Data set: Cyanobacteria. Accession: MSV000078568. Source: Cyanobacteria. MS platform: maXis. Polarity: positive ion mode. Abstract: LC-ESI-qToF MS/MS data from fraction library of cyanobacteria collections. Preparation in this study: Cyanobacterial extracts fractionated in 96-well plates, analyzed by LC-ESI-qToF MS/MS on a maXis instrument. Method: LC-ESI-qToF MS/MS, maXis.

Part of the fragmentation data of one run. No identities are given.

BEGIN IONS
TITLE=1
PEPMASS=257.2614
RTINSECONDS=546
163.1456 100
103.0721 71
135.1174 62
219.2051 51
195.1690 45
97.0652 40
95.0840 38
101.0557 37
157.1256 36
190.1758 35
117.0886 34
201.1840 34
111.0783 32
125.0985 32
END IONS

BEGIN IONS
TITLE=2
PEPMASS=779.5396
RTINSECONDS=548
511.2862 100
509.2728 76
777.4762 75
512.2870 25
510.2740 20
303.0687 13
291.1900 12
497.3080 10
495.2941 9
313.2706 9
307.1784 8
223.2099 8
525.2559 8
618.4254 7
END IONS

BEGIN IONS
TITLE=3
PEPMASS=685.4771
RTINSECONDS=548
683.3935 100
553.3193 71
162.8940 63
379.1834 47
325.1783 44
237.1918 43
456.3730 43
507.4055 42
289.1430 41
308.2553 41
310.3205 41
341.1366 40
582.3915 39
647.3640 39
END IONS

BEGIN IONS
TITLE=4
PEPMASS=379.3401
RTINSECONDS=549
301.2075 100
157.0996 85
377.3008 57
295.1960 49
163.1506 43
313.2014 43
377.1785 43
145.9387 42
339.3242 37
201.1638 36
296.2451 36
331.2171 32
159.1154 31
145.1010 30
END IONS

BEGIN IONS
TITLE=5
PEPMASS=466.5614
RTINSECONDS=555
463.3295 100
317.1811 57
119.0879 50
376.1972 45
409.2234 43
450.8917 43
135.0515 39
242.2797 39
133.0991 38
155.0695 38
183.0631 38
216.9194 38
235.2024 38
410.7468 38
END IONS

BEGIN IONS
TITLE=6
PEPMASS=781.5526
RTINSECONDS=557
779.4895 100
511.2845 20
497.3055 19
685.4301 17
498.3111 16
226.9503 16
778.4769 12
243.9430 11
525.2668 11
313.2673 10
126.0259 9
739.5561 9
118.1281 8
777.4752 8
END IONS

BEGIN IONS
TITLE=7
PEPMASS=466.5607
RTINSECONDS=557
464.2904 100
464.3505 87
426.3091 84
175.1102 72
385.8049 71
427.3293 71
411.2796 69
137.1005 67
317.2521 67
447.3402 67
262.9196 66
188.0627 64
393.8728 64
402.1678 62
END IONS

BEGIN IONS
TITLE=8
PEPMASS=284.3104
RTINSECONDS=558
247.2419 100
149.1293 97
282.2770 85
153.1264 83
209.1858 65
152.1486 47
220.1735 47
177.1624 41
251.0569 41
116.1070 40
139.1095 40
265.2487 40
242.2549 38
113.1006 38
END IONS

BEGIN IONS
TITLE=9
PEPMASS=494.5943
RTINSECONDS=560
158.9651 100
366.6877 98
175.1047 90
226.9560 84
270.3088 84
397.3562 84
288.9225 76
111.0441 74
245.1132 74
437.3892 74
339.0918 72
430.9031 72
451.3225 70
491.9403 70
END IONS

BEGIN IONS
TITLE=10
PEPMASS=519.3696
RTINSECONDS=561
270.3156 100
517.3561 76
241.0997 53
516.5007 51
425.7787 49
383.1818 47
473.3702 46
160.1115 45
452.1602 45
329.8245 44
515.8419 43
141.1476 42
230.0457 41
478.3372 36
END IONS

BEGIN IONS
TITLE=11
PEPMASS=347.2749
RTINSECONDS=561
223.1192 100
305.2469 85
313.2058 84
306.3023 80
166.0848 78
278.8882 76
305.2816 75
114.0893 71
345.1370 71
279.8797 69
345.2461 67
328.9687 64
301.2068 55
345.2817 53
END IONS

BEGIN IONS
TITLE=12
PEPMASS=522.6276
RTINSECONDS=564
320.8612 100
424.3477 87
423.3384 77
224.1018 68
146.1118 65
291.3093 65
249.1533 64
456.8317 62
203.0657 60
236.1267 60
223.1910 58
477.2552 56
520.8234 56
393.8063 55
END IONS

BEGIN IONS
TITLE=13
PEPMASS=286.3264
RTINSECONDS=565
284.2921 100
162.0900 42
240.0948 36
256.9068 36
192.8700 35
284.3341 30
END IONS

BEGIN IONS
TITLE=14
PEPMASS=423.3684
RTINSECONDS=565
349.2372 100
135.0737 98
415.3267 96
421.2251 96
403.2949 86
421.3098 84
421.3365 84
179.1155 82
398.1631 82
314.2076 78
308.8957 76
235.2039 72
307.2991 72
END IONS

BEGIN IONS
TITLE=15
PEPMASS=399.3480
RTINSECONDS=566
109.0992 100
379.2499 67
111.1153 59
366.3380 54
397.7896 50
105.0717 48
216.1173 47
333.1774 47
217.1250 46
226.9492 45
381.3195 45
219.0356 42
173.9980 41
163.1178 40
END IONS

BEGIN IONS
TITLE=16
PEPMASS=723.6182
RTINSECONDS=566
685.4360 100
686.4383 49
720.4788 9
536.3585 6
691.4976 6
721.5817 6
324.9634 6
373.2350 5
687.4489 5
273.1778 5
277.2159 5
320.8649 5
334.1990 5
200.9524 5
END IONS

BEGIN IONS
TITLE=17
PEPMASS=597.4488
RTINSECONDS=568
173.0410 100
576.5656 84
595.2897 62
495.5720 58
136.1211 57
436.2126 57
173.0042 53
170.1209 52
311.2891 51
346.7771 51
595.3438 51
465.3547 48
581.4843 48
313.2764 46
END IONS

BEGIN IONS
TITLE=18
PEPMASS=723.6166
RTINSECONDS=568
685.4326 100
686.4364 39
687.4481 15
721.4827 11
721.5961 10
226.9500 9
720.4901 9
313.2682 9
653.7202 8
229.0719 7
176.9720 6
221.2413 6
423.3513 6
227.9496 6
END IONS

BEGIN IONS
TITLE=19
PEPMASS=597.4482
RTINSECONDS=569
173.0408 100
595.3911 90
594.4179 65
495.5717 55
313.2797 52
349.6665 51
149.1367 49
236.2332 47
226.9462 44
315.2274 44
448.0644 43
577.4162 43
280.3026 42
135.1174 41
END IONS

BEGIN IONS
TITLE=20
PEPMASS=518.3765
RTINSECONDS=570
276.0829 100
449.1352 78
226.9619 65
515.3535 63
516.4074 48
209.1170 47
276.1924 47
474.1546 45
354.1957 42
467.2756 42
466.6563 40
221.0636 39
232.1335 39
383.3067 39
END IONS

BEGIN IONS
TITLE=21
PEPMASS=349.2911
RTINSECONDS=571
347.2500 100
347.2915 81
235.1425 33
246.1741 30
117.0700 28
303.9582 26
281.8745 25
283.8697 25
327.2166 23
END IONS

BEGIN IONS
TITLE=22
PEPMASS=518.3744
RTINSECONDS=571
500.3333 100
149.1319 63
251.1992 62
341.2765 61
226.9590 55
244.9297 55
515.3511 54
301.2092 53
371.2377 53
205.1896 51
516.5127 51
381.3044 49
516.3605 47
254.9037 46
END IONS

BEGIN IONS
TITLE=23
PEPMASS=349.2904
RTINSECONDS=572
347.2490 100
193.1656 61
347.1840 50
291.1118 37
347.2144 35
234.1485 34
310.7590 33
END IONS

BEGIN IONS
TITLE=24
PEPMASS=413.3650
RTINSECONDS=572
175.1118 100
201.1243 88
131.0830 73
159.0857 61
287.1217 60
377.3273 58
159.0556 56
360.2109 55
159.1134 54
202.9973 54
121.0639 53
197.1221 53
396.3309 53
147.1243 52
END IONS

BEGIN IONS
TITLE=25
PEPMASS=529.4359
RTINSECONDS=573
522.5995 100
523.6019 96
509.3347 81
526.3069 59
506.4147 53
524.5942 43
486.9161 40
525.2600 40
396.7374 39
319.2258 38
524.8658 38
149.0516 37
287.1079 37
377.1201 37
END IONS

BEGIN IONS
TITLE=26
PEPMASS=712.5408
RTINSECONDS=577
536.4595 100
709.4653 81
710.5616 65
709.5552 50
386.8534 42
207.0986 40
655.7930 40
226.9500 38
350.2774 37
215.0591 35
537.4657 34
189.1123 34
708.9544 33
441.2612 32
END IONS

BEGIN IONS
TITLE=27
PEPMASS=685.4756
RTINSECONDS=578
514.4777 100
357.1387 21
538.5247 20
537.5211 18
672.5175 18
665.4638 16
496.4659 15
514.4284 15
330.2805 14
664.4761 14
388.8721 14
137.1377 13
362.9332 13
431.2975 13
END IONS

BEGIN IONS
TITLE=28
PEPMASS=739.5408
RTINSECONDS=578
511.2801 100
469.2748 88
708.9560 68
470.2848 54
285.2395 45
708.4391 42
308.7413 34
151.1537 33
624.2536 31
228.1389 29
294.1966 29
116.0493 28
312.2942 28
403.3142 28
END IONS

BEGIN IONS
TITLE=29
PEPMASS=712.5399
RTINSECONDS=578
536.4596 100
709.5494 90
708.9597 78
709.4643 43
537.4566 34
710.5673 29
686.4551 28
437.8727 27
309.2766 26
666.4940 24
165.0527 24
253.1683 23
355.2380 23
407.3173 23
END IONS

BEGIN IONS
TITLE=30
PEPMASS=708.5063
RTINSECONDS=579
226.9482 100
414.2679 57
536.4648 52
444.2766 51
230.9313 50
495.2263 49
643.8544 48
647.0654 45
664.9996 45
706.4770 44
495.2611 43
608.4247 43
127.0760 42
257.2095 42
END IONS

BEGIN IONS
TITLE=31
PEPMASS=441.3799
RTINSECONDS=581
439.3232 100
389.7014 95
439.2614 95
158.9580 93
375.7271 93
418.2116 93
352.6885 90
331.2617 88
352.6623 88
238.9150 87
346.1034 87
418.2867 87
325.2471 85
361.1906 75
END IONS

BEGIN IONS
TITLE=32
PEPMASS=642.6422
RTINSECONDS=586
624.5860 100
268.2563 66
625.5914 58
226.9489 56
250.2506 53
238.2521 44
158.9597 34
606.5807 33
625.4202 26
286.2675 24
269.2673 19
639.9011 18
233.2228 18
308.1191 17
END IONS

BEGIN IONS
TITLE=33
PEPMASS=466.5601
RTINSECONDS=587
226.9506 100
242.2793 99
464.3475 91
439.8378 76
353.2872 70
147.1145 62
377.2298 59
207.1335 58
244.1304 57
227.1965 56
463.3351 54
416.3093 53
123.1161 52
215.1239 52
END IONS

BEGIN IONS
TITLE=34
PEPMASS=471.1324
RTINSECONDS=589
172.1136 100
116.0507 35
468.5391 26
125.0050 17
314.8223 16
467.8025 15
391.3068 15
316.0702 13
395.3014 13
268.0282 13
216.1353 12
286.0362 12
319.2344 11
173.1170 11
END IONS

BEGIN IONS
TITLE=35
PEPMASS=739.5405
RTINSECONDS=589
469.2775 100
737.4836 61
470.2780 30
313.2708 17
511.2808 17
470.3199 16
111.0803 16
161.1464 15
285.2388 15
330.8751 15
563.4822 14
735.4883 14
126.0196 13
286.2397 13
END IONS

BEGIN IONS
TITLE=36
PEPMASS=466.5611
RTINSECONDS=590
458.8228 100
141.1269 98
127.1460 96
135.0554 96
284.8234 96
463.3427 91
262.2593 89
279.8174 89
279.9706 87
293.1846 87
295.7838 87
449.3562 87
END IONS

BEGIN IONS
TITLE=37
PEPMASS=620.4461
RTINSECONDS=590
521.2280 100
617.4402 83
618.4374 68
195.1742 58
305.1541 52
618.6507 52
466.1551 50
551.3473 50
555.3317 50
316.0525 45
430.9069 45
400.8013 44
581.4477 44
315.0585 43
END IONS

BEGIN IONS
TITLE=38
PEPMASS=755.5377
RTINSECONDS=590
541.2960 100
469.2779 70
542.3060 59
357.1501 48
737.4822 44
315.0965 35
448.3063 33
753.4796 27
386.1347 26
294.9321 23
471.2198 23
542.4198 22
567.3376 22
461.3631 21
END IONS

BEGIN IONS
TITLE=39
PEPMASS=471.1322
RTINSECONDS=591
172.1151 100
116.0515 27
286.0345 24
469.3076 16
174.1116 15
128.1421 15
468.5358 13
435.3701 11
239.2322 10
288.0323 10
313.2741 10
117.0574 10
452.8053 10
173.1177 10
END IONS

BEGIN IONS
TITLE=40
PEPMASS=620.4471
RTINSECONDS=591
617.4325 100
618.4307 81
618.4149 67
362.1902 42
609.4401 35
388.8338 34
617.3960 34
210.0771 33
618.4969 33
315.0521 32
321.2394 32
336.3278 32
558.3700 32
522.2328 31
END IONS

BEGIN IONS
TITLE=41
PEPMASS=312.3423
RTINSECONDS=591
259.1514 100
235.1308 94
104.8557 87
219.2067 78
243.9251 78
300.0193 78
283.2665 76
218.0619 74
310.3199 72
236.1268 69
144.9953 67
274.9113 67
310.2847 59
END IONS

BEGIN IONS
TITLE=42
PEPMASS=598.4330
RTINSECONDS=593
595.4284 100
595.9163 62
226.9512 61
596.4125 51
588.4091 46
430.9145 45
587.4080 45
596.4877 43
162.0518 42
348.2913 41
188.0956 38
312.2910 38
557.8989 37
587.9033 36
END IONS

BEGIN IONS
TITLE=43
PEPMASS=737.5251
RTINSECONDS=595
469.2747 100
470.2764 34
226.9466 26
285.2361 25
511.2852 21
211.2022 21
509.2682 20
97.0279 19
447.3023 16
735.4835 15
185.0424 13
243.9525 13
313.2282 13
247.1715 12
END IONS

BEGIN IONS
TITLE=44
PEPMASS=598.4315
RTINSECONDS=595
596.4237 100
347.2479 44
314.2423 43
595.9162 43
135.0549 41
313.2742 41
285.2391 41
211.2350 39
315.1638 39
421.2202 39
463.8573 39
297.2978 38
587.9092 38
188.1009 37
END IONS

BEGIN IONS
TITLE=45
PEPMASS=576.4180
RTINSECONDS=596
573.4347 100
574.4012 95
254.1443 76
377.0194 71
574.3585 71
299.2119 67
188.0842 63
193.1625 62
271.1215 62
573.3909 62
512.6639 56
573.8880 56
205.1693 55
315.2729 55
END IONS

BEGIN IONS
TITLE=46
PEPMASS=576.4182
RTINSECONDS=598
226.9465 100
573.3710 76
285.2893 74
266.1758 70
230.2205 68
334.8095 67
565.3735 67
498.3707 65
296.3336 61
370.9876 61
286.2415 59
574.4011 59
205.1436 58
243.9364 58
END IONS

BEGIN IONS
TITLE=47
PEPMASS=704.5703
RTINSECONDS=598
528.4946 100
510.4870 32
529.4974 32
252.2656 20
270.2745 17
430.9135 15
362.9207 14
511.4883 14
530.5029 14
271.2796 13
226.9457 11
258.2371 9
446.3215 9
512.4987 8
END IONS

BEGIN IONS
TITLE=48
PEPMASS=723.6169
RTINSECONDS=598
685.4329 100
550.4816 55
551.4817 41
686.4319 37
226.9477 15
550.5411 12
720.4984 12
252.8734 12
721.4855 12
238.0258 12
342.9692 12
431.9279 12
689.4921 12
323.0456 11
END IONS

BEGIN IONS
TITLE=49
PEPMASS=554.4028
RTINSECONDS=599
552.6274 100
552.5779 94
336.2502 84
551.6276 81
519.8325 70
552.3909 70
179.0699 66
551.3629 66
177.1123 64
326.8278 61
543.8790 61
543.3664 60
210.1098 59
144.0736 58
END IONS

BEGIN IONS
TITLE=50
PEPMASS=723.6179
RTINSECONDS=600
685.4335 100
550.4802 37
686.4332 27
721.4650 21
550.5464 15
551.4778 11
379.3385 10
707.5945 10
550.3923 9
405.8322 9
447.8959 9
658.5715 8
212.1472 8
719.4945 8
END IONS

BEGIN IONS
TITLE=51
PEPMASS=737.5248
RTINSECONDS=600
469.2760 100
470.2822 45
285.2407 36
511.2880 30
735.4887 28
509.2650 25
226.9484 18
285.2701 14
665.5875 13
223.2048 13
127.0380 10
498.3191 10
147.1143 10
362.9247 10
END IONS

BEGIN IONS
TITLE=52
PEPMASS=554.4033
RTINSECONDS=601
497.2826 100
285.2397 51
551.3555 34
508.5613 27
232.1254 26
380.2778 26
551.6284 26
205.1927 25
552.3955 22
535.4305 21
351.2060 20
399.7054 20
543.8784 20
551.8784 20
END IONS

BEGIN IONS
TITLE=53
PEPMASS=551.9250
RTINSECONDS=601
497.2830 100
549.3602 41
310.1913 37
285.2366 36
535.4477 35
312.1364 34
325.2263 31
184.8911 29
538.4719 27
254.2879 27
543.3785 26
544.8877 24
224.2061 24
226.9533 24
END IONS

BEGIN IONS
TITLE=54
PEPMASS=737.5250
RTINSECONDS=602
469.2726 100
470.2787 38
509.2707 33
735.4999 22
285.2396 21
430.9194 21
226.9518 20
211.2027 17
291.1847 16
216.9113 15
511.2871 15
201.0881 14
286.2428 14
665.5943 13
END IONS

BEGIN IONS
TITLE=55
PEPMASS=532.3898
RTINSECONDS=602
530.5266 100
521.3593 54
530.8859 43
253.1010 41
530.3728 40
226.9503 36
133.1009 30
395.7145 28
149.0885 25
424.1799 25
529.4913 25
159.9635 24
321.1610 24
370.2690 24
END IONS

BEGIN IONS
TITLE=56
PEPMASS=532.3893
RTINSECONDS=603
530.5247 100
530.3798 49
226.9478 26
521.3660 25
529.8850 15
158.9644 14
362.9275 12
529.3637 12
243.0676 10
263.1265 10
254.1347 9
395.2135 9
188.1066 9
219.1181 9
END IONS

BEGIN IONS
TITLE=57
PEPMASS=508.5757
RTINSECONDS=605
508.5729 100
226.9497 18
256.2603 16
336.7430 15
166.0796 13
284.2938 13
164.8430 13
204.0307 11
239.0591 11
490.4363 11
144.0712 11
257.2641 11
358.2490 11
397.2214 11
END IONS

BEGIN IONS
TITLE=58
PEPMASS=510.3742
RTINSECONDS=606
508.5457 100
373.2123 7
508.3661 6
507.3141 5
373.7058 5
256.2624 4
499.8567 4
188.0955 4
285.3035 4
507.4375 4
499.3406 3
507.3559 3
508.3098 3
268.0273 3
END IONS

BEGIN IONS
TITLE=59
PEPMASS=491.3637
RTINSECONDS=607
211.0928 100
489.3490 50
488.3338 39
488.8285 39
288.9696 21
207.0986 21
243.2815 19
349.2761 19
373.8847 19
216.9049 19
208.8869 19
489.5336 18
179.0620 18
265.1610 18
END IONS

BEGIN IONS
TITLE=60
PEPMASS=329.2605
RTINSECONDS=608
286.2790 100
285.2726 62
109.1106 33
287.2837 32
130.0778 27
274.2347 27
113.0754 26
295.2390 25
269.2737 25
263.1344 24
268.2794 23
327.2420 23
241.2123 22
312.2946 22
END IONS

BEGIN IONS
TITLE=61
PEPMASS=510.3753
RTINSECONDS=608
508.5452 100
491.7205 8
109.0940 7
232.1321 7
464.5119 7
435.2323 6
507.1595 6
499.8852 6
133.0915 6
118.0001 6
322.8427 6
265.1806 6
254.1417 6
499.3602 6
END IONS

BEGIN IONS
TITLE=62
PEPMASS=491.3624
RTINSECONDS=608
488.3314 100
488.8288 54
489.3438 35
270.3173 26
226.9472 24
489.3991 21
471.7946 21
235.1243 18
242.2830 18
417.3000 17
211.0978 17
489.8424 16
426.7945 15
488.4863 15
END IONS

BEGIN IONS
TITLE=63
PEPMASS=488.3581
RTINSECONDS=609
390.2591 100
352.2360 75
427.2099 75
250.0807 69
317.1673 68
415.0586 66
441.7926 66
447.3869 63
486.4827 62
351.7058 60
446.3098 60
407.3417 57
411.2517 57
162.9068 56
END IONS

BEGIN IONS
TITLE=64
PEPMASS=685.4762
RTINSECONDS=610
431.3019 100
432.3084 80
158.9756 76
167.8366 61
506.3044 58
341.0125 57
430.9128 57
598.4005 57
405.2080 55
317.2138 54
359.0265 53
538.5139 53
197.0638 52
289.2070 52
END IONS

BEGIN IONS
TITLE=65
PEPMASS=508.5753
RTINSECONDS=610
508.5779 100
506.3878 13
256.2597 12
284.2907 11
505.9104 11
506.5388 10
505.3733 10
236.1329 10
487.8097 9
145.8737 9
239.1675 9
443.2755 9
90.9791 9
210.1232 9
END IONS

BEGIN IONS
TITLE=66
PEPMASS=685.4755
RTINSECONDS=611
431.3021 100
357.2621 42
537.5258 29
226.9448 29
610.0159 29
329.2425 26
538.5267 26
225.2240 22
158.9608 21
683.5103 21
295.0894 20
538.5654 20
638.8564 20
365.8552 19
END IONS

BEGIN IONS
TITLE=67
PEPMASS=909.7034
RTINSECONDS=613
226.9494 100
566.8846 43
770.8366 35
362.9285 25
634.8847 25
702.8670 24
907.7009 24
430.9164 23
494.5676 23
634.9033 23
703.8608 22
634.8666 20
642.8710 20
249.1501 20
END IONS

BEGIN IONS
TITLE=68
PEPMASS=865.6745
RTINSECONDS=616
226.9506 100
863.6003 40
634.8660 37
863.4811 35
703.9199 33
775.8005 33
862.7034 30
462.3326 29
517.2809 29
643.4504 29
355.2718 28
729.7753 28
363.9263 28
483.2476 28
END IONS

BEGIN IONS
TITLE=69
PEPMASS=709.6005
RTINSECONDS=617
285.2375 100
428.1604 59
413.2864 51
707.4968 50
265.1253 47
535.4202 47
288.3203 46
339.2388 46
554.3593 46
298.3145 45
205.1982 44
494.5534 44
501.4027 43
211.2090 42
END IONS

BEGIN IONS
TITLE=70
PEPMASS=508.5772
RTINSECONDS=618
506.3530 100
284.2887 71
256.2632 64
506.5544 63
506.3421 60
489.8107 52
505.3441 48
139.8995 47
344.8412 45
442.8713 45
414.8109 45
505.4367 41
416.7728 40
179.0619 39
END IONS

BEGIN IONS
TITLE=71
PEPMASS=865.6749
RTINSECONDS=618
198.9707 100
226.9494 84
583.2570 71
158.9611 68
628.4871 63
861.6825 61
281.2599 57
458.1823 57
825.0670 57
835.4302 54
130.9850 52
228.9727 52
412.2488 52
862.5591 52
END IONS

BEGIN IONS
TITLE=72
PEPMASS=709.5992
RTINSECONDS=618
226.9477 100
707.1584 94
706.4890 66
651.8840 65
706.1101 63
609.4307 62
502.5303 61
455.2384 59
350.1617 54
431.1927 54
642.4812 54
259.1219 53
307.1310 53
555.6157 53
END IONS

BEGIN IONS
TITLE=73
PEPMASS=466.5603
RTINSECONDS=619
427.3055 100
214.2608 93
217.1049 84
242.2960 78
254.8663 78
464.5106 78
329.2478 76
339.1519 75
423.1560 75
330.2598 73
134.0994 71
137.1288 71
146.9166 71
255.0888 71
END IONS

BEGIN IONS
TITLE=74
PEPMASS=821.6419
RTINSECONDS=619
226.9541 100
212.9140 86
133.1079 80
312.8547 73
583.4506 68
373.1664 66
465.2101 65
713.2150 63
818.5404 63
326.9404 62
777.4558 62
109.0963 61
277.0905 61
491.2936 61
END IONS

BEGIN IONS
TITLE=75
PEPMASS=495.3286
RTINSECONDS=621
226.9488 100
362.9235 49
242.2762 26
186.8889 22
493.3310 20
492.5525 19
237.1101 19
393.2861 18
END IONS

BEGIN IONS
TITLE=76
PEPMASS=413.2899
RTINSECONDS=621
410.4715 100
301.1404 80
147.1147 44
105.0720 35
179.1026 34
123.1207 31
135.1147 31
395.3294 30
134.0904 29
175.1478 29
157.1045 29
303.0579 28
379.3479 28
93.0700 27
END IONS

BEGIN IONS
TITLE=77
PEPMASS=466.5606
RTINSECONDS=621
417.1957 100
401.3118 92
405.8421 84
294.8059 80
441.3299 75
248.9027 73
463.3622 73
242.2789 65
END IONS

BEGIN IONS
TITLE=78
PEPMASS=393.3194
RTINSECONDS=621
149.0220 100
167.0302 15
391.3248 12
352.8151 9
121.0338 8
150.0235 8
166.0779 7
113.1338 7
243.9411 7
173.9671 6
269.1505 6
372.2485 6
168.0358 6
312.7107 6
END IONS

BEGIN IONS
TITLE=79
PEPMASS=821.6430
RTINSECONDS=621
539.2916 100
438.1837 91
413.2701 81
495.3087 74
496.3085 74
664.5919 74
230.9322 70
429.2417 68
60.0292 66
131.0060 64
595.3624 60
332.2199 59
430.2527 59
393.3024 58
END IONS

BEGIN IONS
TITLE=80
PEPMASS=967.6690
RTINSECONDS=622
495.3001 100
494.5653 84
496.2990 45
495.5675 38
497.3083 18
496.5611 11
492.5479 8
226.9430 8
880.9037 7
439.1541 7
580.3295 7
227.9565 6
430.2528 6
494.3474 6
END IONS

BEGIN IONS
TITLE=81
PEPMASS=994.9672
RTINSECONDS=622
522.5983 100
523.5998 52
524.6010 27
413.2713 7
192.0642 6
639.0917 6
470.2772 6
605.5697 6
604.5473 6
760.8252 6
499.3918 5
523.4261 5
992.8867 5
442.8784 5
END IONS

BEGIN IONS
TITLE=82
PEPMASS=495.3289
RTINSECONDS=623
226.9499 100
271.3221 47
492.5466 41
242.2487 32
493.3352 31
453.7948 29
493.5450 26
362.9198 23
397.7179 23
270.3114 22
333.1989 22
424.2488 21
415.2600 20
442.4705 20
END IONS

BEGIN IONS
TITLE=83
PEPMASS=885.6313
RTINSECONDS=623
495.2964 100
494.5639 81
496.3022 48
413.2631 40
495.5689 29
496.5700 11
497.3038 10
415.2816 7
882.6781 7
301.1387 7
446.8859 6
414.2743 6
495.1070 5
141.9577 5
END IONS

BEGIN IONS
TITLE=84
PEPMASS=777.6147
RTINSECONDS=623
709.5480 100
774.8779 92
497.2996 89
775.4667 88
305.1706 81
393.3038 75
522.6090 68
710.5666 63
459.3290 58
362.9361 56
566.8668 55
171.0620 54
226.9517 54
511.2780 54
END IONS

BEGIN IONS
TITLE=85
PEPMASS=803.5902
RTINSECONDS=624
413.2624 100
414.2673 24
737.4794 12
226.9505 10
301.1378 9
415.2794 8
665.5861 8
410.4739 6
416.1495 6
528.8976 6
158.9651 5
242.9244 5
631.4749 5
285.2326 5
END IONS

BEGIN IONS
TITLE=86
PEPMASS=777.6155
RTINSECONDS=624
413.2689 100
709.5587 86
394.2217 78
758.5900 75
775.8890 61
226.9521 55
389.2997 55
187.0676 53
251.2053 51
710.5468 51
523.3416 49
158.9601 48
480.5339 48
462.2423 47
END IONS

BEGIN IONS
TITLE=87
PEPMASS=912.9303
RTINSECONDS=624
522.5961 100
523.5959 41
524.5881 15
520.5905 12
909.6461 7
910.6453 7
227.9614 7
634.8856 7
184.1094 6
375.2403 6
564.8586 6
910.5940 6
525.5864 6
519.3849 6
END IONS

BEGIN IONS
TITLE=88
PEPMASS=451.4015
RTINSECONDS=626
413.2635 100
449.3527 30
270.0681 26
413.3373 23
448.3607 22
175.9516 21
381.2853 21
437.8025 21
447.7956 21
211.0965 21
122.0538 20
449.2203 19
260.1646 19
412.2495 19
END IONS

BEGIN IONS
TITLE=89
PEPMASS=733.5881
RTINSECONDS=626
469.2766 100
307.1909 72
362.9224 72
306.8979 60
430.9097 60
226.9480 50
729.5748 48
173.0804 46
730.3928 44
226.2193 41
286.3098 39
151.1417 38
346.7812 38
368.2032 38
END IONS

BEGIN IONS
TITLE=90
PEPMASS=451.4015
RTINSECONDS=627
413.2598 100
413.3328 87
327.6964 83
382.2915 75
302.1191 70
446.1887 67
448.3481 67
435.3036 63
203.1028 58
368.8227 58
411.7248 58
END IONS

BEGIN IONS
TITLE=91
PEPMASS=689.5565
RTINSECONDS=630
687.4363 100
686.4409 86
226.9514 78
209.0858 46
416.8777 46
284.8166 41
431.2845 40
299.0959 39
685.5859 39
111.0822 37
221.2032 37
437.1782 37
280.9968 34
363.0996 34
END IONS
